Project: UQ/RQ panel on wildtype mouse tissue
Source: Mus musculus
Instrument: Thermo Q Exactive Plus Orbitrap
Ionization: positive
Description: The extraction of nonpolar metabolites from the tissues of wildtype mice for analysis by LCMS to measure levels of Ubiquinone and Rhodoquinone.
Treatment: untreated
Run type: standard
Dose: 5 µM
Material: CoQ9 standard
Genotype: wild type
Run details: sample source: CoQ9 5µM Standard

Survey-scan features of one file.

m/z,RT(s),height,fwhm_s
733.547,334,1.5e4,19
821.613,334,1.3e4,5
780.567,334,1.3e4,9
781.580,334,1.1e4,6
660.508,335,1.5e4,4
816.634,335,1.3e4,8
853.723,335,1.3e4,4
758.475,335,1.2e4,3
758.584,335,1.0e4,10
631.563,335,2.7e4,10
952.703,335,2.4e4,6
836.579,335,2.4e4,16
837.579,335,2.4e4,6
645.449,335,2.3e4,4
946.716,335,2.2e4,27
731.416,335,2.0e4,6
957.715,335,1.9e4,17
728.457,335,1.9e4,6
965.714,335,1.8e4,10
874.782,335,1.6e4,17
771.614,335,1.5e4,8
743.440,335,1.4e4,23
960.723,335,1.3e4,19
772.599,335,1.3e4,3
609.359,335,1.2e4,6
714.553,335,1.2e4,6
782.601,335,1.2e4,7
659.526,336,2.3e4,39
820.606,336,1.6e4,19
853.582,336,1.3e4,4
832.627,336,1.3e4,18
967.697,336,2.4e4,8
677.486,336,2.2e4,4
603.443,336,1.8e4,66
843.692,336,1.5e4,7
608.394,336,1.3e4,4
865.126,336,1.2e4,3
978.726,336,1.1e4,8
961.701,337,1.9e4,5
900.777,337,1.7e4,6
631.466,338,1.7e4,7
839.667,338,2.8e4,9
959.714,338,2.0e4,10
630.477,338,1.7e4,56
758.461,338,1.5e4,4
761.587,338,1.4e4,10
787.595,339,2.3e4,15
859.676,339,2.2e4,25
786.599,339,1.9e4,11
707.486,339,1.5e4,5
890.796,339,1.4e4,11
828.622,339,1.3e4,9
612.507,339,1.2e4,14
966.703,340,1.2e4,5
700.561,340,1.1e4,10
689.517,340,1.0e4,4
964.715,340,1.6e4,12
773.582,341,2.5e4,11
673.497,341,2.2e4,14
771.603,341,1.8e4,9
853.597,341,1.3e4,6
721.491,341,1.8e4,10
671.465,342,2.9e4,9
947.677,342,2.8e4,10
769.596,342,2.7e4,42
963.724,342,2.5e4,12
858.662,342,2.5e4,10
961.715,342,2.3e4,45
714.441,342,2.2e4,14
732.556,342,2.2e4,46
965.700,342,2.1e4,14
791.558,342,2.1e4,22
767.527,342,1.9e4,20
762.559,342,1.9e4,20
977.727,342,1.8e4,7
705.511,342,1.7e4,24
674.505,342,1.6e4,14
691.501,342,1.5e4,5
637.397,342,1.4e4,19
792.600,343,2.9e4,35
888.771,343,2.5e4,6
861.623,343,1.9e4,15
948.704,343,1.8e4,9
853.729,343,1.6e4,9
653.472,343,1.6e4,23
831.622,343,1.5e4,10
976.753,343,1.5e4,15
956.729,343,1.3e4,4
830.640,343,1.3e4,6
617.505,343,1.3e4,3
816.650,343,1.1e4,7
856.652,344,1.8e4,4
702.529,344,1.7e4,11
662.453,344,1.3e4,4
644.496,344,3.0e4,12
904.658,344,1.9e4,5
684.432,344,1.5e4,38
706.507,344,1.2e4,12
771.621,345,1.7e4,5
665.582,345,1.7e4,8
